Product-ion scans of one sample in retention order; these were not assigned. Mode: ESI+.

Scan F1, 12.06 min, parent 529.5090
529.5110	100
527.5634	13
513.5515	7
511.4260	14
510.4848	65
495.2905	6
491.5374	2
476.7613	2
469.3776	2
467.3072	1
444.4303	2
443.4012	5
328.3627	2
277.2825	1

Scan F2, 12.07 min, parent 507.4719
464.3361	5
463.3880	12
420.4538	5
419.4388	15
375.3427	3
358.2545	6
357.2027	26
314.3001	9
313.3039	53
284.3378	12
283.2575	100
265.2458	10
239.1919	4
225.2531	4
221.1886	9
195.1769	2
178.1198	3
177.1769	34

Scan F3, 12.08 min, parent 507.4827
464.4763	4
463.4487	13
420.4871	4
419.4367	17
358.3837	6
357.2358	29
314.3007	9
313.2074	51
284.2453	11
283.2501	100
265.1525	10
239.2423	3
225.2388	3
221.1370	8
195.2111	4
177.1318	33
161.1822	2
133.1428	39

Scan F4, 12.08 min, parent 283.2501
265.2504	11
239.2583	14
221.1540	10
178.1391	5
177.1844	90
134.1597	7
133.1435	100

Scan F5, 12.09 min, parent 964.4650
948.2637	14
947.2068	55
945.8649	13
929.7917	10
928.7686	16
927.2758	10
862.3325	12
861.2770	23
842.9229	33
776.2820	11
775.2764	21
758.0406	18
757.0624	71
756.3732	9
689.1317	32
672.0386	21
671.0825	74
670.4363	13
604.2783	14
603.2098	72
586.0529	21
585.0601	78
584.2410	18
518.3096	9
517.2377	65
499.9159	14
498.8091	100
432.3466	9
431.2276	40
413.8793	11
412.7833	74
345.1411	31
327.0006	72
326.3965	14
259.1943	12
240.8910	47

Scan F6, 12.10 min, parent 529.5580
527.4412	26
513.5289	14
512.4566	9
511.3979	44
510.5589	100
509.7028	33
495.2821	13
493.4190	10
492.4259	3
482.9895	2
473.3416	3
471.3731	2
469.3801	4
468.4149	2
466.4412	2
465.2098	2
443.4484	15
429.4980	4
407.0171	3
393.2585	2
369.4033	2
330.1750	2
321.2527	3
311.2496	2
299.1459	2
283.2515	4
229.2316	4
225.2731	3
215.2030	4
195.2118	2
191.0234	5

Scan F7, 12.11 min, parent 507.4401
463.5330	14
358.3229	5
357.3167	31
313.3005	53
284.3178	12
283.2416	100
269.2593	8
265.2785	10
239.2040	4
221.1654	10
195.2371	4
177.0827	36
161.2113	2
133.0986	42

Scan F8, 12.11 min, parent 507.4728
487.3514	2
464.5431	3
463.4885	13
419.4798	16
358.3416	6
357.3137	29
314.3656	8
313.2607	53
284.2768	11
283.1889	100
265.1992	10
239.2664	4
221.1201	10
195.2418	4
178.1280	3
177.0847	35
155.1852	2
133.1225	39

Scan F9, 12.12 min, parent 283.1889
266.3032	3
265.2355	16
239.2485	12
221.1563	9
195.1571	19
178.1576	4
177.1381	99
151.0773	3
133.1750	100

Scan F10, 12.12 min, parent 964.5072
948.3181	12
947.4604	48
946.8343	24
930.0383	12
929.2507	15
928.6369	13
861.2762	28
843.0421	21
842.3127	14
775.2202	26
757.9861	16
757.0429	52
756.4227	18
690.2930	10
689.1851	46
672.0580	29
671.0159	100
604.1291	21
603.1154	66
586.0516	18
585.0289	92
584.3875	20
518.3201	13
517.2193	67
499.9548	15
498.9720	82
498.2977	15
431.2602	40
413.8751	10
412.7155	76
346.1213	10
345.1652	37
326.9664	75
326.2310	16
259.0368	10
241.0495	34

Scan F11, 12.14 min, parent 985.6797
967.6531	9
900.7468	31
899.5769	100
886.7286	10
885.7175	47
882.5821	4
881.5515	9
867.7076	4
849.5621	4
799.5376	17
771.4964	6
753.5494	4
739.6469	5
685.5163	5
672.6284	8
671.5635	42
658.5214	5
657.5130	22
653.5541	6
635.5676	5
585.3864	5
571.3303	11
544.4811	5
543.3207	15
529.3838	4
525.4785	14
511.5334	3
457.2659	19
444.4000	6
443.3837	38
439.4160	11
425.4190	6
357.3228	3
315.2800	6
297.2438	5
229.2550	5

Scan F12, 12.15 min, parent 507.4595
464.4408	4
463.5167	14
419.4554	14
358.2603	5
357.2844	30
313.3682	52
284.2894	14
283.2206	100
269.3160	7
265.2238	8
239.2620	4
225.0286	3
195.1954	5
178.2130	3
177.1271	38
161.1286	2
141.1781	2
134.1305	3
133.0541	41

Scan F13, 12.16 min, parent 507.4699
505.3677	2
489.4623	2
487.4056	2
464.4456	3
463.4719	12
419.4138	15
401.0312	2
358.2386	6
357.2798	25
313.3483	50
283.2506	100
265.2039	8
239.2009	4
225.1767	4
221.2181	7
177.1998	35
161.1829	2
141.1873	2
133.0900	42
117.1072	2
111.1520	2

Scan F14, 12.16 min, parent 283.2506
266.0487	2
265.1779	7
221.1517	9
178.1873	6
177.1777	100

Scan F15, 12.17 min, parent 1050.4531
1033.2013	35
1031.6183	13
1015.7155	14
1014.7269	28
1013.5425	32
947.1526	17
930.3035	10
929.1727	23
861.3321	9
844.1324	10
843.1003	44
775.2611	20
758.0995	17
757.1178	58
756.4760	11
690.3381	10
689.3306	40
672.0811	20
671.0369	82
670.3116	18
603.1766	55
586.1312	18
585.0281	100
584.1336	10
518.0833	12
517.1686	43
500.1406	13
498.9988	82
498.1392	13
431.1282	36
413.0168	49
412.3478	14
345.3095	32
328.0424	11
326.9082	80
240.9340	35

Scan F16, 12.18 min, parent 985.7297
968.6592	5
967.7086	16
900.7133	24
899.5947	100
886.6755	9
885.4767	41
881.7341	5
867.5731	4
849.6945	4
799.5897	15
771.5190	6
757.5087	4
753.5604	5
739.4760	4
685.3343	6
672.5029	13
671.4556	33
657.5133	24
653.6050	9
585.3297	5
571.3655	5
543.5077	20
529.3996	4
525.4304	6
511.4400	5
458.3840	4
457.4876	27
444.5148	3
443.3801	35
439.3225	12
425.3178	4
357.2830	3
339.3781	3
315.3830	5
297.2959	7
229.2337	3

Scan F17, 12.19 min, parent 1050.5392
1033.1615	36
1031.4480	14
1015.3234	14
1014.6157	15
1013.5850	25
948.3508	12
947.1833	13
929.0410	25
861.2421	14
844.1232	14
843.1545	32
842.4647	16
775.2176	22
758.0421	26
757.0201	83
690.3267	11
689.2645	43
671.8771	28
670.9537	99
604.3836	16
603.2332	52
586.0771	23
584.9763	100
584.0727	11
518.3157	10
517.1750	54
500.0622	18
499.0104	76
498.2746	22
431.1523	37
412.9957	63
412.3068	19
345.2598	29
327.8979	11
326.8989	85
240.9044	37

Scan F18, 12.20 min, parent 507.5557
487.3807	2
464.4762	3
463.4497	14
358.2799	7
357.3462	30
313.3123	54
283.2239	100
269.2221	8
265.2796	10
239.2220	4
225.1704	3
221.1943	9
195.2269	3
177.1248	37
134.0281	2

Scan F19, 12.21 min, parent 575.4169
558.4534	2
557.5213	7
476.4262	3
475.3200	12
458.3377	24
457.3747	100
439.3611	5
348.3153	4
347.2868	25
329.2797	2
229.2452	10
211.1902	2

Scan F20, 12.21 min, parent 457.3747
440.3897	23
439.3172	100
422.4194	3
421.3863	14
358.3927	3
357.2287	20
340.1721	2
339.2874	13
330.3538	3
329.4106	17
311.2760	3
247.2043	3
229.2672	31
211.2327	12
193.2205	4
129.0891	2

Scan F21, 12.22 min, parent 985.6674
967.7521	12
900.7158	31
899.6044	100
886.7495	12
885.6116	47
881.7004	6
867.6622	8
849.6961	5
800.4990	5
799.5577	16
771.7221	7
757.5627	4
753.6422	6
739.6241	4
685.5356	6
672.5390	7
671.4666	54
658.6300	5
657.5654	25
653.4727	8
635.4971	4
571.6053	9
543.5322	19
525.4472	11
511.4024	4
457.4688	26
444.4301	9
443.4025	46
439.4347	12
429.4505	5
425.4846	9
339.2751	5
315.3747	8
297.3641	7
229.2491	7
215.2121	6

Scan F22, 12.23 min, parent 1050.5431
1034.2678	10
1033.2407	22
1031.4114	10
1014.6724	15
1013.5499	13
947.2646	22
929.1704	21
928.5368	11
861.0467	12
843.0380	51
775.1845	28
758.0989	20
757.0881	74
689.2510	38
672.0067	31
670.9584	100
670.2908	21
604.3964	22
603.2460	58
586.0203	26
585.0029	91
584.3332	14
518.2726	12
517.1959	57
499.9483	15
498.9705	92
498.2968	26
432.2327	13
431.1390	47
412.8970	77
345.1357	35
328.0036	13
326.9897	78
326.2711	15
259.1423	10
240.9461	40

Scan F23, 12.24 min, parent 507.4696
487.3136	2
463.4822	12
420.4703	4
419.3946	16
358.3480	4
357.2229	26
314.3447	9
313.2641	49
284.2944	11
283.2635	100
269.3137	6
265.2579	8
239.2417	3
221.1328	8
195.2406	3
177.1577	34
161.1977	2
133.1328	41
117.1562	2

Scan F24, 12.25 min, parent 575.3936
557.5268	5
556.9044	2
476.4087	3
475.2711	12
458.4538	24
457.3688	100
439.3228	4
348.3904	4
347.2235	23
329.3213	2
229.1224	9
211.2136	2

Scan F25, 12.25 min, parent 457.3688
440.3263	25
439.3545	100
422.4186	2
421.3840	10
403.3406	2
358.2328	2
357.2338	17
340.2873	2
339.2319	15
330.2697	2
329.2520	19
311.2886	3
247.2121	3
230.2340	4
229.2794	32
211.1511	10
193.1400	3
146.9744	2
129.1383	3

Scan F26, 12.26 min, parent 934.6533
918.5635	38
917.5383	100
900.5815	16
899.5684	31
897.7427	2

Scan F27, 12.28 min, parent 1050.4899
1034.3574	12
1033.2385	24
1014.7642	17
947.2569	24
930.0220	9
929.0503	22
861.2897	14
844.0143	15
843.1658	33
842.5517	16
776.2910	10
775.3120	23
758.0471	20
757.0893	64
756.4148	16
690.2416	10
689.1938	37
672.0795	28
670.9862	100
604.3421	14
603.1217	60
586.0748	31
584.9982	96
584.0638	14
518.2492	12
517.1438	49
500.0880	16
498.9424	89
498.1135	14
431.2098	44
414.0800	11
412.8347	66
345.2244	23
327.9895	11
326.9489	81
240.9796	33

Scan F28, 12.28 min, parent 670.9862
585.3542	100
584.7180	95
583.5873	15
568.5822	13
517.0943	7
499.1432	95
498.4494	29
497.7706	18
413.1083	77
412.4396	41
411.2951	8
327.1774	14
240.9500	53

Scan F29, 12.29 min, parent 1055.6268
1053.7888	27
1036.2395	13
1035.2938	36
971.5774	16
970.6411	55
969.6472	100
884.5381	29
883.4900	72
798.5661	28
797.4367	83
760.0048	16
758.9456	22
757.9410	16
712.4870	41
711.3845	87
673.1625	18
672.3367	27
626.3206	34
625.3348	84
605.1981	12
604.1529	14
587.0843	20
586.0828	23
585.1014	14
540.3698	17
539.3571	43
518.3975	11
501.0381	16
499.5637	18
498.5714	11
453.3676	16
414.8827	12
413.8534	18
328.0211	14
327.0363	18
240.9979	13

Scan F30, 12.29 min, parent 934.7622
918.5151	41
917.4743	100
900.5770	15
899.6251	34
671.5114	4

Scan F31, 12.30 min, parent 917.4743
900.6673	35
899.6017	100
799.5807	6
789.4321	5
771.6408	3
685.4135	3
672.5332	4
671.4752	12
543.4562	3
457.3310	3
443.3145	4

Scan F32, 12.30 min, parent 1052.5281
1034.1914	18
1033.1638	49
1014.6541	12
947.2639	21
930.1347	10
929.1880	20
861.3801	13
843.9998	17
843.0020	40
842.3062	13
776.2897	10
775.2755	21
757.9882	24
756.9883	86
690.2283	12
689.1605	44
672.1103	27
671.1046	74
670.3567	21
604.1840	19
603.2006	54
586.0529	26
585.0381	91
584.0565	13
518.1324	13
517.1754	41
500.0316	21
498.8428	100
431.2469	41
413.9860	16
412.9086	56
345.1537	30
328.1051	13
326.9335	73
326.3315	12
240.9971	32

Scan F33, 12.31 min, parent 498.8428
413.0544	100
412.3846	3
401.2273	9
326.7856	100
240.9012	27

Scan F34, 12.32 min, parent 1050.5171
1033.2605	23
1015.9222	9
1014.8727	17
947.1503	17
929.0905	30
861.2112	19
844.1469	15
843.1063	50
775.3007	21
758.1713	24
756.9835	89
690.2988	11
689.2090	49
672.0977	26
671.0342	100
670.3591	20
604.2562	13
603.2242	59
586.0263	24
584.9960	95
584.2772	19
518.2545	14
517.2484	55
500.1339	16
498.9544	100
498.1979	20
432.2916	10
431.1420	48
413.9347	10
412.8953	80
345.1591	30
328.0988	10
327.0076	88
326.2999	15
259.1791	10
240.9151	43

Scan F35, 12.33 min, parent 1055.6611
1053.8326	14
1036.2039	18
1035.1914	29
971.6188	20
970.5317	54
969.5694	100
931.0270	10
884.5311	31
883.4818	70
845.0977	18
798.4523	32
797.4383	67
759.0577	22
758.2112	9
712.3807	31
711.3759	78
673.0927	21
672.1047	15
671.1603	12
626.3838	27
625.3154	70
604.1947	11
587.0143	15
586.2619	14
585.4728	14
540.4023	9
539.3243	39
519.2572	11
518.3226	9
501.0312	11
500.0141	9
498.8517	16
453.3602	15
413.6728	14
327.9682	11
326.9724	14

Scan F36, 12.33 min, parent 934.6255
918.5112	40
917.4250	100
900.6653	16
899.6416	31
671.4173	3

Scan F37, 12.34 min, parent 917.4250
900.6642	35
899.6121	100
800.4897	2
799.4799	7
789.4440	5
771.6356	4
689.5055	2
685.5639	2
672.5184	3
671.5377	13
543.5207	3
457.2836	3
443.3807	5

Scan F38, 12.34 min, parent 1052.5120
1034.2593	20
1033.2113	47
1015.0455	16
947.3201	21
929.0183	27
861.2670	16
844.0212	17
843.0177	52
842.0999	12
775.2400	31
758.0378	27
757.1396	59
756.4272	23
690.1896	18
689.1302	39
672.1983	37
671.1089	99
670.4395	19
604.1841	20
603.1414	52
586.0902	27
585.0538	100
584.2676	20
518.2057	14
517.1986	51
499.9478	23
498.9071	86
498.1199	16
431.2396	41
413.9407	15
412.8831	69
412.2260	13
345.2277	32
326.9779	80
326.2899	15
240.9943	39

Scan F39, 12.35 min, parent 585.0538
499.0663	100
498.3727	40
432.1074	3
413.1329	34
412.4165	56
411.2766	10
327.3021	16
241.0117	24
155.1241	12

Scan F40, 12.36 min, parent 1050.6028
1033.3627	21
1015.8767	8
1014.7983	12
947.2451	14
930.0088	11
928.8909	21
861.1633	14
843.9390	14
842.9250	49
775.2242	19
758.2407	22
757.2251	67
756.2976	21
690.2135	13
689.1613	38
671.9935	25
671.0887	79
670.3255	21
604.2790	15
603.1983	58
586.1027	26
584.9510	100
517.1527	46
499.9337	16
499.0028	80
498.3657	28
431.2476	45
413.9904	13
412.8370	70
411.9519	11
345.2774	31
327.9618	12
326.9668	81
326.1834	10
259.1159	11
241.0358	32

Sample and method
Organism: Natrarchaeobius haloalkaliphilus
Mass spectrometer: LTQ XL
Preparation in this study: Freeze-dried biomass extracted by modified Bligh-Dyer, redissolved in hexane:isopropanol:water, analysed by normal-phase HPLC-ion trap MS (LTQ XL).
Study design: Intact polar lipids of halo(alkali)philic archaea from hypersaline lakes were profiled, one run per strain. The design is a survey of lipid composition across species, with no experimental treatment.
Material: archaeal biomass lipid extract
Setting: hypersaline lake isolate
Dataset: Lipidome of archaea From Hypersaline Lakes2
